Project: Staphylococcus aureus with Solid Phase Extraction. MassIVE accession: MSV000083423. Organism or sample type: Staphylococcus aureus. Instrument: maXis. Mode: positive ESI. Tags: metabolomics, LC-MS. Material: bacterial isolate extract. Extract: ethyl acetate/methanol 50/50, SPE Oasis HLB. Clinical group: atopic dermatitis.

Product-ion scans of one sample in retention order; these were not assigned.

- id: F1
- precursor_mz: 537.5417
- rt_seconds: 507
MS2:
[166.1210,19]
[239.2434,10]
[256.9210,9]
[281.2885,11]
[282.2817,66]
[283.2758,30]
[284.8666,10]
[299.3017,28]
[369.2083,13]
[401.0039,11]
[401.1989,10]
[409.2471,10]
[453.1642,12]
[495.3040,61]
[496.3067,17]
[534.5488,10]
[535.2019,10]
[537.5342,100]

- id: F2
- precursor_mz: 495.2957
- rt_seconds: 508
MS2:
[177.1618,15]
[298.3404,14]
[351.1342,12]
[357.2018,10]
[365.7886,5]
[366.9711,7]
[367.1371,12]
[451.3607,10]
[493.3582,10]
[495.3018,100]

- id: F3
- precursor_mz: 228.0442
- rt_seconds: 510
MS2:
[157.2406,4]
[228.0449,100]

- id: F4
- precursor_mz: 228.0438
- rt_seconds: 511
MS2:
[125.1262,6]
[171.1327,4]
[228.0473,100]

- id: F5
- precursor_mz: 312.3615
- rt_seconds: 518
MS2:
[96.9073,13]
[141.1655,18]
[167.1407,17]
[257.1977,12]
[270.2742,36]
[312.3661,100]

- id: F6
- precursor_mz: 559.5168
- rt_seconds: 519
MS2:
[181.0848,7]
[243.0954,6]
[247.0224,13]
[263.2194,7]
[271.1276,12]
[344.7809,9]
[351.1750,11]
[387.2443,9]
[399.3102,12]
[400.2478,12]
[417.2186,7]
[417.3142,8]
[515.2959,7]
[543.8864,10]
[556.3699,9]
[557.3928,11]
[557.5309,12]
[559.5175,100]

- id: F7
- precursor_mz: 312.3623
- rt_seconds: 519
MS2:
[160.9568,15]
[162.9083,14]
[173.0867,13]
[206.8938,16]
[252.2365,17]
[267.1404,14]
[270.2731,31]
[271.2832,18]
[279.2321,20]
[312.3592,100]

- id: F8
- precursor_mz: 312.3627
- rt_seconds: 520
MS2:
[107.9637,12]
[270.1782,7]
[270.2751,14]
[288.0682,15]
[293.2120,18]
[310.3146,18]
[312.3618,100]

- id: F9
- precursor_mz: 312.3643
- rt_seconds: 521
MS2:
[169.0860,26]
[172.0905,35]
[223.0433,68]
[270.2824,100]
[296.3226,44]

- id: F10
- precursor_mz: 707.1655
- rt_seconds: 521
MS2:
[87.0459,13]
[209.0074,10]
[261.1751,10]
[266.9992,17]
[356.1016,8]
[357.0748,7]
[359.0326,11]
[362.0274,12]
[371.0930,12]
[372.1106,10]
[373.0867,8]
[374.0964,10]
[419.0136,8]
[441.2980,8]
[446.1032,8]
[447.1239,12]
[705.4877,10]
[707.1675,100]

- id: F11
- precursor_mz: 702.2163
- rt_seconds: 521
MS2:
[223.0675,36]
[225.0441,26]
[267.9925,41]
[285.0126,88]
[297.0800,29]
[299.0642,54]
[301.0672,26]
[355.0597,89]
[356.0664,31]
[359.0269,36]
[361.0290,25]
[371.1014,100]
[372.1004,56]
[429.0956,28]
[445.1031,26]
[445.1366,27]
[446.1012,29]
[669.1627,29]

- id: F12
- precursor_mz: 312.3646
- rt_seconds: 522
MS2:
[177.0899,15]
[215.2042,4]
[230.0981,8]
[241.1957,9]
[271.2760,9]
[312.3621,100]

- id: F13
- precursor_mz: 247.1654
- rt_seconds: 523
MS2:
[124.0877,100]
[125.0886,31]
[165.1081,11]
[189.1053,9]
[197.9819,12]
[206.1463,16]

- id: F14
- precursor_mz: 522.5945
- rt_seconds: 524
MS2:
[115.0755,10]
[164.0107,7]
[188.0617,9]
[278.2557,3]
[296.3315,7]
[298.3434,6]
[298.3591,5]
[354.0552,10]
[381.3150,5]
[409.2975,6]
[470.4632,3]
[483.1748,3]
[496.8365,5]
[500.0959,3]
[514.7033,6]
[522.5934,100]

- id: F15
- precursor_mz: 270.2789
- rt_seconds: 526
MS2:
[147.0862,6]
[186.9996,6]
[211.1151,10]
[228.0352,5]
[239.1254,7]
[253.1086,4]
[255.1453,6]
[270.2787,100]

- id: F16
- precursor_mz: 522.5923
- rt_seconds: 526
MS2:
[81.0689,10]
[171.1430,8]
[179.1060,9]
[185.8875,9]
[188.9039,9]
[190.8993,9]
[249.0989,6]
[253.0729,9]
[265.1106,6]
[269.0797,10]
[270.3121,9]
[325.0881,10]
[361.2517,9]
[381.3096,14]
[447.2804,7]
[465.6678,6]
[520.4709,9]
[522.5991,100]

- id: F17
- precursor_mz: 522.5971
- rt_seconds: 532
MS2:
[192.0728,5]
[284.3002,9]
[289.7882,6]
[298.3487,11]
[357.1487,6]
[389.2540,7]
[459.4368,9]
[520.1945,6]
[520.5928,5]
[520.9891,12]
[522.5983,100]

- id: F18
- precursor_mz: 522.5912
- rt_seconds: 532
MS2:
[100.1255,2]
[101.0167,2]
[124.0837,5]
[145.9040,5]
[176.1397,5]
[190.8954,5]
[193.1965,4]
[208.9107,7]
[253.9191,4]
[270.2812,4]
[326.3155,5]
[399.2625,2]
[434.0547,4]
[444.1283,4]
[503.2595,3]
[503.3754,1]
[520.5254,2]
[522.5942,100]

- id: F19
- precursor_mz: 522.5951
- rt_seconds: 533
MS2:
[95.0851,8]
[137.1311,11]
[248.9153,9]
[268.8255,2]
[298.3530,11]
[299.3517,8]
[325.1440,10]
[371.8095,7]
[381.2142,3]
[446.3856,5]
[461.4149,7]
[519.3127,5]
[522.5948,100]

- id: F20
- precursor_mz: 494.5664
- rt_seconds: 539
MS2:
[199.0769,4]
[227.0586,3]
[240.2323,3]
[242.2932,2]
[270.2478,4]
[357.1537,6]
[379.2507,7]
[415.0938,5]
[450.8756,3]
[460.4207,7]
[464.4474,3]
[489.8059,4]
[492.5143,6]
[494.5641,100]

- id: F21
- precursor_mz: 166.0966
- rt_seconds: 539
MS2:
[124.0876,100]

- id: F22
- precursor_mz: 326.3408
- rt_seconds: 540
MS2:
[183.0047,10]
[324.1564,16]
[326.3415,100]

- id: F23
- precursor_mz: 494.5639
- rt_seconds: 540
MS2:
[184.0644,8]
[192.0190,9]
[200.0560,8]
[207.1358,8]
[209.1090,7]
[270.3128,7]
[271.3269,8]
[324.8807,5]
[326.1819,5]
[401.2787,5]
[461.4294,6]
[475.4151,5]
[476.8899,5]
[492.3729,2]
[492.9813,5]
[494.5605,100]

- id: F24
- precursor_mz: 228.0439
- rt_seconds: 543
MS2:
[131.9813,6]
[172.0952,11]
[228.0453,100]

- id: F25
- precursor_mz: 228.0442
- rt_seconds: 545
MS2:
[158.9704,6]
[177.9608,12]
[189.1211,5]
[228.0437,100]

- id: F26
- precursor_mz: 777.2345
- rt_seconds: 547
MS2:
[223.0700,29]
[281.0526,51]
[285.0079,33]
[285.0280,30]
[297.0820,46]
[299.0605,81]
[300.0573,32]
[331.0146,28]
[343.0186,40]
[355.0715,74]
[356.0644,63]
[359.0319,43]
[371.1049,100]
[372.1005,53]
[389.1027,42]
[445.1180,68]
[446.1273,36]
[447.1168,29]

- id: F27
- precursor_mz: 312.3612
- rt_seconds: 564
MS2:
[137.0820,9]
[270.2789,20]
[275.1613,4]
[294.1561,14]
[312.3630,100]

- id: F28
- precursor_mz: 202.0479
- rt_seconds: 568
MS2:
[146.9768,20]
[159.9676,15]
[202.0493,100]

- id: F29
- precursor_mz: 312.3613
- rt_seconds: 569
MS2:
[95.0882,8]
[170.2053,3]
[181.0758,7]
[207.2138,8]
[270.2801,15]
[271.2827,10]
[272.9598,6]
[312.3635,100]

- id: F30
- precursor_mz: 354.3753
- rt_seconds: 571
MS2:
[85.0648,9]
[270.3216,15]
[298.3027,12]
[308.1617,11]
[310.0892,12]
[310.3170,22]
[354.3767,100]

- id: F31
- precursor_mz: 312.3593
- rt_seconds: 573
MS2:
[83.0079,3]
[267.1341,9]
[270.2766,19]
[270.2959,15]
[312.3590,100]

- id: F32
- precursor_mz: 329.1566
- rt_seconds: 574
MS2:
[176.9669,22]
[197.0801,16]
[233.0353,25]
[251.1992,22]
[268.2590,20]
[270.2733,29]
[271.2878,17]
[327.2961,12]
[329.1568,100]

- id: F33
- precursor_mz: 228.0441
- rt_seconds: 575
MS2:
[227.9994,3]
[228.0436,100]

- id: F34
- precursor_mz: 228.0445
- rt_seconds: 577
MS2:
[97.9879,8]
[175.1445,7]
[188.0916,11]
[213.1197,5]
[214.1189,5]
[228.0443,100]

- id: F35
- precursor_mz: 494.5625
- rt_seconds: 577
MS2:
[132.0678,10]
[189.8567,9]
[231.8957,6]
[241.9009,8]
[261.7843,10]
[270.2932,9]
[270.3189,14]
[297.1643,7]
[298.3544,10]
[328.1821,6]
[337.2661,7]
[413.2815,10]
[444.2159,11]
[452.1273,7]
[453.0234,10]
[479.3770,10]
[487.8149,7]
[494.5625,100]

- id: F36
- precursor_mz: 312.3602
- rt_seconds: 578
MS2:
[139.0775,9]
[270.2672,13]
[271.2891,8]
[312.3615,100]

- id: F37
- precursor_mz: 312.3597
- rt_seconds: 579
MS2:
[143.1132,6]
[195.1353,12]
[221.1832,4]
[270.2607,7]
[270.2834,7]
[279.2310,5]
[312.3602,100]

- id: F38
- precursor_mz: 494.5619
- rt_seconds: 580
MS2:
[123.0211,7]
[164.0245,7]
[185.1386,5]
[218.9164,9]
[233.1667,6]
[270.3180,11]
[283.2715,6]
[299.1105,4]
[336.8004,9]
[363.1834,5]
[412.2811,6]
[435.2542,4]
[471.7280,6]
[474.4381,6]
[475.2851,5]
[489.1382,5]
[489.8180,5]
[494.5637,100]

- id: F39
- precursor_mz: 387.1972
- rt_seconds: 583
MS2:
[98.9835,82]
[183.0832,80]
[251.0830,38]
[366.1149,90]
[369.1846,84]
[385.0072,28]
[385.1595,20]
[385.2050,64]
[385.2628,100]

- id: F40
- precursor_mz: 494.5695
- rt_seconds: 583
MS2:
[230.2536,39]
[251.0487,36]
[270.3165,100]
[298.3499,35]
[406.9772,61]
[433.2228,47]
[447.1082,25]
[476.4090,51]
[492.4562,61]
[492.5418,64]

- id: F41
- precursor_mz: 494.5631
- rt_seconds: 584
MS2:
[237.0931,2]
[242.2903,7]
[254.0241,8]
[268.2876,7]
[275.0229,6]
[298.3332,4]
[377.1637,6]
[409.1137,7]
[431.1014,6]
[433.0060,8]
[447.1048,4]
[475.2718,4]
[489.8212,2]
[492.2479,5]
[494.5638,100]

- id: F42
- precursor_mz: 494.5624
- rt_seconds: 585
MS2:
[137.9562,6]
[269.3021,4]
[284.1759,5]
[289.7939,3]
[325.1438,2]
[343.8230,3]
[359.1306,3]
[384.9638,3]
[419.2247,3]
[422.8230,3]
[437.3222,4]
[449.1384,3]
[454.1655,4]
[460.9660,4]
[478.4933,2]
[488.7853,5]
[492.3311,3]
[494.5631,100]

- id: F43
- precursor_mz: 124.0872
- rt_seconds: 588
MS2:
[83.0569,3]
[124.0868,100]

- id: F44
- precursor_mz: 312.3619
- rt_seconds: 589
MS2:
[193.0817,6]
[253.1278,10]
[270.2931,11]
[271.8444,4]
[312.3615,100]

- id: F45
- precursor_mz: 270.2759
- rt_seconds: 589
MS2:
[230.1429,11]
[270.2780,100]

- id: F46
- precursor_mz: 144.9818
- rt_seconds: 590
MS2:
[121.9671,57]
[131.9595,20]
[144.9805,100]

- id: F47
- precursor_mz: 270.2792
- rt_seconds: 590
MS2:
[192.9075,8]
[230.1279,15]
[270.2779,100]

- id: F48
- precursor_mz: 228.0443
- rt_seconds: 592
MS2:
[124.0897,13]
[158.9475,11]
[228.0416,100]

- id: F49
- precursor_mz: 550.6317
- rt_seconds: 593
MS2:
[80.9496,5]
[221.1189,7]
[238.1138,6]
[296.3383,5]
[298.3076,7]
[298.3477,14]
[301.2139,7]
[302.1926,8]
[321.9234,3]
[357.0788,4]
[413.0131,3]
[421.9945,10]
[465.1872,4]
[465.2203,5]
[523.9609,6]
[534.7333,3]
[548.2778,3]
[550.6274,100]

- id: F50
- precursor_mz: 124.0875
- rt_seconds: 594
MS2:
[123.0932,11]
[123.5855,2]
[124.0375,4]
[124.0872,100]
[124.2266,1]
[124.4065,2]

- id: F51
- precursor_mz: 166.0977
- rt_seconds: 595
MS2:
[83.0579,10]
[98.0758,9]
[124.0448,12]
[124.0874,12]
[125.0840,25]
[166.1009,100]

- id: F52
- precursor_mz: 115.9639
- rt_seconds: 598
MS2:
[74.9376,19]
[115.9645,100]
